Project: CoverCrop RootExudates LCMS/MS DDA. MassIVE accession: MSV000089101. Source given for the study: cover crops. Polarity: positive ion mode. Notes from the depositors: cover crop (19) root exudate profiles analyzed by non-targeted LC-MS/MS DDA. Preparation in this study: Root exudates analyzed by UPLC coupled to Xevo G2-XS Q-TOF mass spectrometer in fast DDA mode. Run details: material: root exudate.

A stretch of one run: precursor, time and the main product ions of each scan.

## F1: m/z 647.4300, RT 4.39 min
#Peak m/z	Int.
167.1302	36
283.1545	27
285.0740	44
297.0827	35
396.1313	27
425.7137	35
429.8357	29
445.0593	39
452.0146	29
479.8454	34
483.1254	31
493.9424	30
500.5993	31
501.7913	57
504.0910	36
510.2975	52
514.3580	52
563.3029	43
596.1269	100
607.3929	31
619.1821	43
626.2817	55

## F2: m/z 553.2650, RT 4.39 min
#Peak m/z	Int.
156.0535	56
159.0790	64
200.0382	51
209.1331	73
236.0656	53
255.9826	69
265.1067	80
266.1999	60
281.9555	58
289.0675	58
289.1390	60
376.6701	51
396.2615	49
401.2422	49
409.3150	100
410.1957	49
453.2159	80
474.1186	53
493.0537	69
493.3079	53
519.2090	91
522.7137	51

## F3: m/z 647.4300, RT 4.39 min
#Peak m/z	Int.
113.0574	45
239.0614	41
274.0365	33
342.1396	34
344.8169	33
345.1309	33
410.0404	45
428.2371	43
447.2470	47
466.0622	37
517.0966	33
525.0203	34
536.5934	34
566.2955	34
569.2244	48
570.1784	34
585.3049	100
601.4304	45
619.1692	66
624.6993	43
630.2668	33
633.3030	51

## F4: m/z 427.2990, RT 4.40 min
#Peak m/z	Int.
98.0916	9
114.0950	100
115.1014	14
164.0757	7
184.1351	14
221.1200	7
227.1747	40
228.1579	10
228.1797	16
244.2129	11
250.1079	8
257.1404	8
266.1625	9
275.0271	11
290.1108	10
330.0495	8
333.8067	8
345.1208	8
355.1667	10
362.2061	7
365.1885	17
385.1474	9

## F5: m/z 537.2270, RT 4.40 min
#Peak m/z	Int.
112.1122	39
125.1022	47
136.0433	31
154.1244	37
178.9983	36
181.0501	35
209.0828	39
213.1223	37
241.1014	32
306.0329	44
350.0626	32
359.2056	33
381.0767	32
402.0490	36
407.2181	55
408.1510	35
437.3051	39
441.2878	71
452.1930	36
476.2629	40
520.2838	32
537.2211	100

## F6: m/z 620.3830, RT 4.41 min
#Peak m/z	Int.
156.9500	32
284.2212	32
321.1260	58
344.1309	74
368.1204	32
414.1317	34
427.6921	38
442.2028	32
446.0442	42
450.1878	41
457.7599	32
468.1072	59
472.0254	41
478.2455	34
478.3045	32
489.5004	100
534.2605	54
538.2621	34
541.6765	33
594.1092	59
602.3611	45
616.1526	43

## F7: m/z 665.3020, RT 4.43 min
#Peak m/z	Int.
157.0978	17
201.1272	17
229.1227	17
244.1251	9
272.1391	17
322.1839	9
383.1607	19
387.1643	31
398.2141	11
401.1693	44
401.1852	15
437.1555	10
454.2256	12
472.2281	17
472.2457	36
473.2460	9
473.3008	18
482.2322	14
500.2368	100
559.2104	10
634.2002	18
649.2688	15

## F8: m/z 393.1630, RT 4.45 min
#Peak m/z	Int.
107.0965	100
131.0535	35
135.0520	59
143.0123	32
188.0873	43
189.1035	42
200.1807	36
203.1077	52
205.0969	61
219.0821	35
239.1445	32
244.1158	42
248.1267	30
249.1644	30
265.0703	71
274.1956	51
276.1769	48
303.2147	43
306.1474	48
333.8441	35
352.0732	32
376.1263	55

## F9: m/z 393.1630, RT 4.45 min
#Peak m/z	Int.
128.0694	40
130.0689	49
136.0651	53
141.0131	44
150.0734	47
151.1115	47
178.0622	42
181.0994	44
213.1401	40
213.1988	55
232.0876	78
233.0704	53
238.0016	62
238.1579	49
261.0923	67
276.2024	53
310.9888	71
333.1631	100
334.1674	65
359.2479	44
375.1324	82
375.2004	80

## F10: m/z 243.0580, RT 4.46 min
#Peak m/z	Int.
81.0730	9
91.0628	6
100.1206	8
113.0246	6
123.0792	6
130.0708	10
132.0921	19
138.1269	6
145.0758	28
161.0847	6
162.1212	6
170.0698	10
170.0811	13
172.0831	43
172.0932	22
182.0617	7
197.1234	12
198.0725	100
199.0632	14
199.0741	14
199.1314	6
200.0757	12

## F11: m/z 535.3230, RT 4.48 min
#Peak m/z	Int.
183.1025	84
187.0960	51
187.1392	39
194.1016	40
197.0814	51
229.1510	46
241.1531	44
287.1186	60
311.1998	49
343.1904	44
346.0931	46
347.1272	39
364.1072	54
390.1988	46
394.0304	40
421.1216	44
456.7006	100
457.1894	91
475.1239	49
475.2599	40
476.1909	53
518.2496	47

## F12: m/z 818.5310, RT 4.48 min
#Peak m/z	Int.
207.0657	7
387.2323	7
437.1777	8
438.0176	8
535.1260	8
575.1713	6
589.1964	22
612.2537	8
645.3054	7
660.0005	8
660.1205	7
701.1784	10
701.3351	7
733.0129	6
736.7119	8
737.2588	11
739.4193	6
747.3220	6
775.2745	8
782.2617	7
791.4877	6
818.5418	100
